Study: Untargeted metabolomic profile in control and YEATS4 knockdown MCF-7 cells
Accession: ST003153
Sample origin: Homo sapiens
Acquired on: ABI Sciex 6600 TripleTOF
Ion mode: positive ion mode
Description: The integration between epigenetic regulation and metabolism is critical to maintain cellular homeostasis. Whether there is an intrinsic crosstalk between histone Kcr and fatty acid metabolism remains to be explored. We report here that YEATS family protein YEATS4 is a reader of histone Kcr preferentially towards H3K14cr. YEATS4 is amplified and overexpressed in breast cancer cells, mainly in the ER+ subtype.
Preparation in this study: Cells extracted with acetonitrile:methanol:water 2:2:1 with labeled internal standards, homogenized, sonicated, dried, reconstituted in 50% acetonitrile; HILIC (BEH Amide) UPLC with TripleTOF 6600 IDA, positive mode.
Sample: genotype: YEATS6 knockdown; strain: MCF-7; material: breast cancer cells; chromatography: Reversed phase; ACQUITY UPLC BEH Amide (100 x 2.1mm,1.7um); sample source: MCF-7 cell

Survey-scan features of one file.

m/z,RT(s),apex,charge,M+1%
250.102,90,3.4e4,1,12
808.622,92,2.2e5,-,-
834.637,92,6.4e4,-,-
810.634,92,4.2e4,-,-
806.606,92,1.5e5,1,44
804.589,92,5.3e4,1,45
835.641,94,3.0e4,1,85
153.071,94,1.8e4,1,9
244.272,95,1.6e4,1,19
782.605,96,2.4e5,1,42
766.571,96,3.6e4,1,47
780.589,97,2.5e5,1,44
778.572,97,6.6e4,1,49
764.555,97,2.2e4,1,49
768.585,99,1.8e4,1,46
786.636,99,2.6e5,1,42
784.620,101,1.9e5,1,43
754.571,101,1.0e5,1,42
772.619,101,5.3e4,1,45
738.538,101,2.7e4,1,43
168.071,102,1.7e4,-,-
770.601,102,1.6e4,1,39
150.060,102,3.3e4,1,11
246.161,102,1.8e4,1,17
758.604,104,1.9e6,1,41
756.587,105,2.2e5,1,42
744.587,106,1.4e5,1,46
752.554,106,3.4e4,1,50
746.601,107,1.4e5,1,41
732.587,107,3.0e6,1,38
730.573,108,2.3e6,1,46
728.552,109,2.7e4,1,49
718.570,109,3.4e5,1,41
716.554,110,4.4e4,1,41
704.556,111,2.6e6,1,35
702.537,112,6.0e4,1,45
726.534,112,3.6e4,1,45
688.520,113,2.7e4,1,38
690.535,114,3.3e4,1,35
692.553,114,1.0e5,1,40
